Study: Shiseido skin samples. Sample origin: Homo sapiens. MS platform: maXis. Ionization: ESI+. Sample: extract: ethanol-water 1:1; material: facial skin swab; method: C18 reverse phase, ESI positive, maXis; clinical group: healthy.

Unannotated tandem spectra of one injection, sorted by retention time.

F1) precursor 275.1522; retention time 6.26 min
**intense** 275.1531
**moderate** 239.1335, 257.1439
**faint** 147.1133, 154.0776, 194.9020, 212.9136, 233.0166, 240.1417, 251.0832, 255.0417, 256.2007, 256.9771, 257.2491, 257.2903, 258.1485, 264.8360, 265.1622, 267.2994, 273.0847, 273.1672, 273.2639

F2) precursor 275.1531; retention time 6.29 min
**intense** 275.1530
**moderate** 109.0973, 117.0963, 161.0614, 184.0637, 207.1276, 227.1978, 239.1348, 252.0785, 257.1449, 258.1467
**faint** 194.9088, 197.0811, 226.1502, 228.2058, 251.0747, 256.7520, 257.2065, 266.9467, 270.9433, 273.0078, 273.1219

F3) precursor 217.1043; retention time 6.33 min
**intense** 217.1043
**moderate** 131.0019, 149.0131, 155.1414, 167.0259, 195.1138, 204.1241
**faint** 93.0686, 97.0626, 109.1044, 111.0765, 121.1034, 134.9555, 137.1351, 155.0959, 168.0256, 174.9719, 206.2038

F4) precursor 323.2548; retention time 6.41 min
**intense** 323.2548
**moderate** 183.0793, 303.1803
**faint** 85.1041, 161.0637, 185.0335, 207.0500, 242.9467, 247.2415, 248.2004, 250.0869, 251.0737, 277.0845, 284.2691, 285.1726, 295.0991, 301.8828, 304.2523, 305.2096, 306.1977, 307.1816, 321.1989

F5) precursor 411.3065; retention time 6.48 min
**intense** 411.3074
**moderate** 107.0857, 164.0254, 321.1216, 376.1975, 393.1971, 402.8412, 404.6935, 409.2757
**faint** 170.1928, 183.8571, 189.0390, 219.0538, 259.0822, 283.0795, 306.1032, 307.1076, 309.1714, 333.1389, 353.1909, 403.8102, 407.2351

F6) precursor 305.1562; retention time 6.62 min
**intense** 305.1575
**moderate** 167.0603, 255.2361, 303.1830
**faint** 81.0693, 131.0006, 135.1153, 179.1940, 245.2369, 252.0838, 258.9010, 267.1748, 271.1587, 272.0944, 289.0828, 289.1661

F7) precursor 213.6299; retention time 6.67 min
**intense** 121.0993, 131.0026, 149.0089, 167.0209, 193.1182, 202.1238, 211.1260
**moderate** 83.0880, 95.0866, 116.9876, 123.1129, 130.9444, 135.1147, 137.1349, 150.0865, 151.1466, 169.1589, 169.1830, 170.9626, 184.1089, 194.1182, 203.1224

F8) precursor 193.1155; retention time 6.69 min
**intense** 131.0062, 140.9565, 149.0058, 151.1788, 167.0221, 169.1594, 174.9703
**moderate** 121.0986, 131.9522, 135.1145, 149.1294, 168.0194, 170.9576, 175.9732, 176.9964, 180.1297

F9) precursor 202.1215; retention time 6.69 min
**intense** 81.0848, 167.0228, 193.1212
**moderate** 121.0987, 130.9982, 133.0329, 133.1043, 140.0003, 149.0105

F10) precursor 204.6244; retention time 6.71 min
**intense** 95.0845, 131.0025, 134.9992, 149.0128, 167.0256, 193.1157
**moderate** 97.1009, 100.9940, 112.9957, 149.1309, 150.0152, 151.0217, 151.0421, 153.1246, 163.1474, 164.1515, 168.0288, 169.1600, 174.0583, 180.9461, 185.0263, 202.1162

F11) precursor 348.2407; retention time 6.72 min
**intense** 95.0788, 107.0551, 193.1144, 228.0943, 241.1921, 272.8810, 277.8582, 287.9213, 293.1794, 309.1724, 311.1850, 312.2732, 323.1104, 327.2565, 331.2997, 333.1890, 337.9173, 338.8998, 348.2411
**moderate** 124.1215, 175.1036, 309.9152

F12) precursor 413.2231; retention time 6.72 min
**intense** 263.0757, 283.2640, 293.1784, 311.1901, 329.2028, 367.2126, 411.3076
**moderate** 121.1016, 182.0692, 194.0407, 225.0592, 226.0933, 242.2436, 284.1772, 301.3622, 328.8372, 338.7123, 341.8257, 348.2470, 368.2278, 394.2719, 395.1761

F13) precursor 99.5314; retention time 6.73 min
**intense** 88.0230, 97.0297
**moderate** 79.0173, 79.0583

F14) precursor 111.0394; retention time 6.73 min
**intense** 79.0164, 88.0256, 97.0287, 100.0333

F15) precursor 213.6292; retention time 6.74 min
**intense** 149.0114, 167.0237, 193.1162, 202.1205, 211.1285
**moderate** 93.0750, 111.0845, 121.1024, 130.9948, 131.0147, 135.1203, 163.9866, 172.0268, 178.1686, 193.9782, 195.1780, 201.9475, 202.2229, 203.1260, 203.1579, 208.0105, 210.1129

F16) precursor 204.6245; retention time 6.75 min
**intense** 130.9988, 149.0118, 167.0231, 193.1180, 202.1234
**moderate** 93.0704, 95.0828, 97.0675, 111.0790, 111.1133, 115.1109, 119.0040, 121.1009, 136.1212, 137.1255, 149.1340, 150.1396, 151.0228, 151.0883, 169.1575, 192.9969, 195.1135

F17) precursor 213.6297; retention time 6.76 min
**intense** 93.0684, 131.0038, 135.1166, 149.0132, 167.0179, 193.1174, 202.1274, 211.1230
**moderate** 95.0843, 98.1039, 101.0119, 103.0284, 111.0788, 121.1039, 123.1182, 134.9919, 150.0902, 160.1100, 171.0426, 184.9958, 187.0128, 204.1190

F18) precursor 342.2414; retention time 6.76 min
**intense** 317.1954, 340.2494, 342.2408
**moderate** 93.0684, 109.0975, 112.0282, 135.1143, 136.1381, 149.0098, 202.1232, 222.9647, 230.1349, 259.1079, 279.1982, 281.1906, 281.2411, 299.1935, 311.1855, 312.1920, 313.2078, 329.2016, 335.2124

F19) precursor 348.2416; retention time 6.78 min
**intense** 293.1814, 311.1874, 329.2041, 348.2438
**moderate** 107.0815, 109.0998, 121.1053, 130.9970, 149.0078, 149.1325, 184.1122, 193.9527, 195.1331, 223.0511, 230.1327, 232.9295, 237.2235, 251.0822, 312.1915, 328.2754, 330.2727, 330.8902

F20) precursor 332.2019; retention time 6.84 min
**intense** 332.2037
**moderate** 160.0571, 169.0588, 203.0571, 213.0897, 237.0596, 245.0577, 253.0524, 259.1225, 279.1704, 283.2628, 284.2721, 293.0863, 294.9173, 301.1664, 307.1211
**faint** 95.0843, 111.1139, 157.0150, 204.0710, 219.0575, 264.0927

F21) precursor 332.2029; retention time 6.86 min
**intense** 283.2608, 332.2022
**moderate** 103.0414, 111.1176, 137.1330, 161.0606, 177.0316, 189.0420, 191.0760, 193.0641, 204.0865, 213.0920, 237.0786, 239.2519, 241.2589, 246.2660, 263.0773, 278.9478, 293.0938, 295.1162, 313.2752, 315.1670

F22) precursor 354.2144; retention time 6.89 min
**intense** 354.2171
**moderate** 204.0826, 219.0602, 227.0983, 233.0675, 235.1000, 236.0997, 245.2265, 263.0826, 263.2345, 264.0851, 283.2637, 284.2671, 293.0926, 337.2856, 337.3039
**faint** 95.0811, 97.0648, 176.0754, 179.1776, 237.0624, 301.1866

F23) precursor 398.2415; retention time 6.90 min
**intense** 398.2451
**moderate** 219.0535, 263.0783, 283.2618, 299.1913, 301.1961
**faint** 154.0556, 175.0271, 182.0706, 189.0715, 214.0423, 220.1006, 237.0609, 279.1198, 284.2645, 287.1327, 307.0905, 317.1985, 337.1238, 345.2287, 349.0406, 385.1474

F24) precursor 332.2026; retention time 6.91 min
**intense** 332.2032
**moderate** 145.0193, 160.0492, 213.0869, 214.0935, 219.0551, 223.0497, 230.9343, 237.0664, 283.1222, 283.2638, 293.0898, 314.3087, 330.2216
**faint** 121.1056, 175.0290, 204.0830, 233.0663, 249.0642, 264.0883, 275.0837, 286.8877

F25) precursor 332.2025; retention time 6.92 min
**intense** 332.2040
**moderate** 95.0879, 139.0539, 174.0719, 182.0658, 191.0742, 193.0414, 196.0860, 205.0466, 213.0877, 219.0548, 219.0995, 237.0608, 249.0666, 283.2636, 283.8676, 310.1869
**faint** 152.0629, 220.0544, 251.0827, 256.2438, 296.8970

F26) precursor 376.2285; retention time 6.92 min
**intense** 283.2612, 376.2269
**moderate** 119.0856, 160.0556, 193.0452, 195.0811, 195.1183, 204.0831, 207.0514, 219.0595, 248.1157, 257.1136, 266.2626, 274.1873, 301.1791, 306.1519, 307.1081, 329.1877, 333.1224, 337.1205
**faint** 224.8933, 323.1944

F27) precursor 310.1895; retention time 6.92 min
**intense** 310.1892
**moderate** 143.1098, 174.0688, 191.0786, 193.0371, 205.0891, 209.1873, 245.0657, 249.0630, 251.0761, 255.2281, 256.8747, 263.0810, 283.2651, 293.0921
**faint** 171.0334, 201.1584, 203.0577, 207.0549, 225.0608, 259.1099, 294.8151

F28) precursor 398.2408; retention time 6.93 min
**intense** 398.2445
**moderate** 279.1310, 283.2602
**faint** 173.0640, 175.0131, 197.0295, 203.1763, 207.0547, 226.0961, 229.1066, 231.0829, 248.1024, 249.0548, 270.1280, 277.1278, 283.7140, 283.8994, 284.2667, 293.0916, 307.1086, 324.1978, 339.2650

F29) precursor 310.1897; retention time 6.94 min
**intense** 310.1890
**moderate** 160.0532, 190.0446, 191.0757, 196.0839, 225.0658, 269.2446, 275.1995, 283.2590, 293.0903, 303.2057
**faint** 189.0425, 190.2315, 192.9632, 231.9834, 236.8841, 237.0610, 251.0809, 255.2318, 259.1165, 268.2957, 304.1969

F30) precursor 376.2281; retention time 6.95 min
**intense** 376.2293
**moderate** 167.0646, 204.0885, 217.0885, 248.1154, 257.1145, 283.2635, 307.1042
**faint** 104.0787, 117.0946, 195.1321, 219.0504, 221.0162, 221.2253, 244.1566, 250.0716, 263.0736, 293.0913, 301.1928, 334.3058, 354.2118, 367.2343

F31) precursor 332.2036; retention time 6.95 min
**intense** 332.2020
**moderate** 91.0756, 160.0601, 182.0724, 213.0852, 283.2655, 284.2658, 303.1844, 313.2720
**faint** 109.1034, 167.0620, 169.0605, 175.1535, 202.0490, 204.0827, 220.0583, 247.0870, 257.0660, 279.1746, 293.0873, 309.1569, 315.2740

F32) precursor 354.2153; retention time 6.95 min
**intense** 354.2165
**moderate** 95.0865, 135.1169, 160.0595, 167.0630, 169.0603, 176.0294, 182.0686, 189.0424, 226.0954, 235.0990, 249.0674, 263.0778, 276.0854, 283.2658, 301.1956, 307.1000, 320.1852, 337.1206
**faint** 109.1189, 204.0855, 235.1995

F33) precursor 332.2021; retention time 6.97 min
**intense** 213.0905, 332.2031
**moderate** 109.0989, 151.1450, 152.0517, 153.1235, 160.0548, 182.0701, 215.1289, 219.0506, 239.2369, 249.0591, 263.0770, 279.1695, 283.2641, 284.2628, 285.1772, 293.0718, 303.1877, 303.8969, 304.1928, 311.2067

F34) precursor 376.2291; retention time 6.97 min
**intense** 376.2296
**moderate** 176.0678, 182.0700, 204.0804, 226.0966, 257.0815, 257.1177, 263.0771, 283.2639, 301.1861
**faint** 158.0593, 167.0649, 167.0921, 189.0825, 213.0404, 219.0520, 233.0311, 258.1129, 293.0953, 323.1927, 352.1197, 366.7510

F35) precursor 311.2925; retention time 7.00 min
**intense** 160.0581, 175.1397, 191.0811, 213.1401, 274.9473, 275.7677, 283.2608, 293.0865
**moderate** 129.0896, 148.1252, 191.1745, 196.0601, 210.0283, 223.9310, 242.1691, 258.9054, 276.8943, 282.0976, 293.2036
**faint** 205.7728

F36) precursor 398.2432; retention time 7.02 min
**intense** 398.2433
**moderate** 125.1322, 155.0661, 163.0238, 182.0654, 199.0799, 213.0394, 222.0549, 226.0937, 237.0655, 240.1008, 248.1069, 251.0740, 263.0840, 264.0900, 266.0816, 270.1263, 283.2655, 307.1028, 333.1160, 370.2026, 373.1030

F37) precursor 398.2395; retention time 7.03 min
**intense** 398.2348
**moderate** 149.0229, 182.0677, 204.0793, 233.1170, 240.1002, 266.0834, 268.0949
**faint** 109.1012, 150.0247, 160.0531, 164.0677, 167.0304, 189.0741, 198.0721, 206.0858, 226.1049, 252.0647, 279.1223, 283.2605, 285.0961, 296.1295

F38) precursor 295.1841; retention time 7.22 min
**intense** 176.0696, 295.1848
**moderate** 263.0813, 283.2628
**faint** 131.0414, 132.0432, 154.0593, 163.0349, 167.0633, 175.0288, 175.0624, 177.0705, 189.0417, 201.0404, 207.0515, 219.0552, 233.0654, 237.0678, 251.0757, 273.1758, 284.2635, 285.2651

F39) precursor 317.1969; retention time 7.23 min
**intense** 198.0826, 317.1993
**moderate** 176.0719, 237.0624, 263.0804, 283.2624, 307.1048
**faint** 154.0582, 167.0634, 175.0270, 189.0444, 189.0776, 193.0370, 207.0547, 219.0565, 220.0597, 233.0761, 251.0745, 281.0836, 284.2581, 289.0974, 308.1066

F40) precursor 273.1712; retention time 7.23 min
**intense** 154.0567, 273.1710
**moderate** 132.0440, 219.0533, 237.0637, 251.1563, 260.1678, 263.0834
**faint** 135.0556, 141.0533, 155.0618, 163.0307, 167.0216, 171.0388, 175.0284, 181.0354, 189.0439, 207.0253, 207.0555, 238.0730, 252.1602, 263.0012

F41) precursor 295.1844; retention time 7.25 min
**intense** 176.0703, 295.1845
**moderate** 154.0560, 237.0634, 263.0815, 283.2631
**faint** 121.0340, 145.0992, 167.0645, 167.0901, 175.0283, 181.0383, 189.0442, 193.0448, 207.0535, 219.0562, 225.0675, 238.0696, 264.0863, 281.0894, 284.2670, 289.0892

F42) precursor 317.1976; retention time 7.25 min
**intense** 317.1985
**moderate** 198.0833, 283.2634, 307.1071
**faint** 154.0558, 167.0610, 175.0292, 176.0661, 181.0316, 189.0429, 189.0770, 207.0541, 219.0543, 233.0652, 237.0659, 245.0653, 251.0886, 263.0811, 264.0867, 281.0940, 284.2657, 308.1086

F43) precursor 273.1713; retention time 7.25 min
**intense** 154.0568, 273.1712
**moderate** 132.0452, 141.0486, 175.0282, 219.0549, 237.0658, 251.1558, 263.0786
**faint** 119.0043, 145.0498, 155.0606, 177.0371, 193.0372, 207.0503, 220.0585, 237.1132, 252.1565, 253.1552, 254.1544, 260.1595, 264.0736

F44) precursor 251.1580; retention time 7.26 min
**intense** 132.0438, 251.1595
**moderate** 128.0409, 141.0474, 143.0107, 193.0394, 211.0488, 219.0547, 233.1723, 237.0661, 238.1500
**faint** 95.1185, 151.0490, 163.0281, 165.0388, 177.0584, 181.0349, 185.1109, 222.9250, 229.2622, 236.0660, 241.1468

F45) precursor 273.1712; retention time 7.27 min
**intense** 154.0568, 273.1714
**moderate** 132.0436, 219.0538, 237.0637, 251.1572, 263.0808
**faint** 119.0363, 134.0396, 141.0510, 143.0482, 145.0167, 155.0603, 156.0552, 159.1096, 175.0255, 181.0384, 193.0368, 194.0389, 238.0649, 260.1622, 264.0820

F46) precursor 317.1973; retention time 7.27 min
**intense** 283.2616, 317.1973
**moderate** 167.0637, 176.0699, 189.0756, 198.0828, 263.0803, 284.2682, 307.1072
**faint** 145.0519, 154.0527, 175.0300, 189.0431, 193.0390, 207.0545, 219.0549, 251.0808, 264.1638, 265.0802, 281.0882, 289.0954, 308.1083

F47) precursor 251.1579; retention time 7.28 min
**intense** 132.0442, 219.0540, 237.0630, 251.1567
**moderate** 119.0353, 131.0036, 141.0545, 145.0167, 163.0308, 175.0298, 177.2242, 193.0365, 207.0608, 214.9229, 221.0523, 232.0715, 233.0290, 239.0734, 239.9294
**faint** 132.1075, 219.1349, 220.2240

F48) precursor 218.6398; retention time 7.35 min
**intense** 130.9987, 149.0125, 167.0219, 207.1320, 216.1320, 217.1064
**moderate** 95.0733, 97.1017, 109.0992, 111.0798, 111.1257, 135.1144, 137.0213, 149.1238, 165.0438, 185.0318, 216.2323
**faint** 100.9907, 157.1151

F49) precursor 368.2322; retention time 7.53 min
**intense** 368.2311
**moderate** 160.0591, 166.1160, 182.0709, 204.0844, 212.1520, 236.0994, 277.0975, 293.0893, 307.1095, 311.2939, 315.7019, 325.3406
**faint** 174.0696, 183.0809, 235.0997, 251.0772, 283.2669, 293.1818, 319.1200, 333.1051, 337.1010

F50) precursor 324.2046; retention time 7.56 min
**intense** 324.2078
**moderate** 138.0394, 161.0659, 175.0794, 178.1311, 181.0366, 193.0383, 201.0452, 232.0643, 233.0682, 263.0810, 277.1010, 283.2614, 312.2946
**faint** 191.0749, 196.0782, 251.0829, 260.0845, 284.2633, 295.1933, 313.2317, 321.1161

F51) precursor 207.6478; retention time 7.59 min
**intense** 97.1018, 133.0882, 151.0762, 175.1232, 192.1212, 193.1223, 196.1545, 205.1461
**moderate** 149.0058, 188.9704, 206.1020

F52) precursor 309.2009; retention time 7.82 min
**intense** 176.0692, 307.1038, 309.1981
**moderate** 85.1012, 154.0559, 220.0530, 237.0603, 237.2223, 242.1124, 263.0780, 264.0823, 268.2978
**faint** 128.1100, 149.0084, 175.0392, 219.2051, 245.0641, 254.2661, 256.0818, 281.0839, 294.2998, 307.0613

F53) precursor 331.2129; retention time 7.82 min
**intense** 198.0806, 331.2132
**moderate** 176.0704, 263.0775, 307.1060, 311.2943
**faint** 113.1333, 129.0880, 137.1326, 139.1463, 154.0543, 175.0246, 189.0480, 199.0794, 233.1899, 234.0759, 277.0909, 279.2326, 308.1098, 311.1845, 312.1746, 312.2985

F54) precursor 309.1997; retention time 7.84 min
**intense** 176.0725, 307.1092, 309.2007
**moderate** 125.1309, 154.0551, 167.0651, 175.0242, 178.0656, 219.0504, 255.1386, 263.0783
**faint** 109.0993, 137.1364, 236.0613, 237.0605, 243.7349, 264.0867, 281.0843, 289.0842, 294.1786, 305.0866, 307.1617

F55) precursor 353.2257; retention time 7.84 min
**intense** 353.2271
**moderate** 167.0675, 189.0791, 211.0914, 220.0958, 307.0985, 311.2942, 313.2961, 331.3185, 351.1319
**faint** 126.0416, 149.1336, 187.0229, 189.0376, 198.0781, 213.0907, 219.0592, 251.0775, 251.0931, 263.0763, 300.1936, 312.3147

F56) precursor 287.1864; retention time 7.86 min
**intense** 154.0561, 263.0804, 287.1868
**moderate** 119.0005, 132.0442, 141.0464, 153.9451, 154.0092, 155.0706, 167.0337, 175.0272, 193.0361, 207.0542, 219.0498, 220.9265, 237.0586, 242.9172, 245.0704, 264.0838, 265.1721, 281.0937, 283.6909

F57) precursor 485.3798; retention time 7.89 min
**intense** 485.3798
**moderate** 483.3624
**faint** 95.0866, 133.0836, 186.0535, 229.1806, 230.1474, 232.9316, 237.0652, 256.1138, 272.1686, 276.1469, 287.1918, 309.2056, 311.2970, 320.8607, 337.3139, 338.3006, 438.2354, 454.2472, 482.6810, 483.2677

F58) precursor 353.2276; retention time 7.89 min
**intense** 167.0636, 307.1078, 351.1327, 353.2264
**moderate** 98.1024, 123.0366, 137.1307, 165.1691, 189.0765, 211.0911, 219.0473, 234.8307, 245.0640, 247.0781, 247.2448, 263.2421, 287.1798, 311.1871, 311.2926, 311.3254, 326.9196, 331.3028

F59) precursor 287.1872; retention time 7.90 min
**intense** 154.0574, 287.1839
**moderate** 97.1045, 128.0411, 132.0422, 155.0561, 191.0363, 199.0021, 201.0484, 203.1344, 207.0577, 219.0580, 221.0618, 237.0661, 238.0721, 244.1336, 250.9532, 263.0797, 264.0858, 281.0935, 282.9083, 285.2481

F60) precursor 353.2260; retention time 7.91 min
**intense** 149.1294, 171.1365, 189.0456, 198.0886, 220.0975, 240.9169, 303.2939, 311.2881, 335.2884, 351.1897, 351.2052, 351.2447
**moderate** 247.2415, 307.2584, 309.9035, 334.2032
**faint** 331.1161

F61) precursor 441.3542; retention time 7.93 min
**intense** 441.3532
**moderate** 162.9036, 439.2759, 439.3467
**faint** 95.0782, 133.1013, 167.1744, 176.1133, 348.8422, 390.3010, 413.0676, 413.9056, 421.3623, 425.3176, 433.7259, 438.7661, 439.8360

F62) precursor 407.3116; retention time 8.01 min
**intense** 407.3114
**faint** 171.0114, 283.2444, 320.8665, 340.8743, 341.2311, 344.8175, 365.2672, 404.8535

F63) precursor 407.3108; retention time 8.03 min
**intense** 407.3123
**moderate** 138.9827, 157.0038, 331.2213, 365.2555
**faint** 297.9870, 385.2360, 387.2197
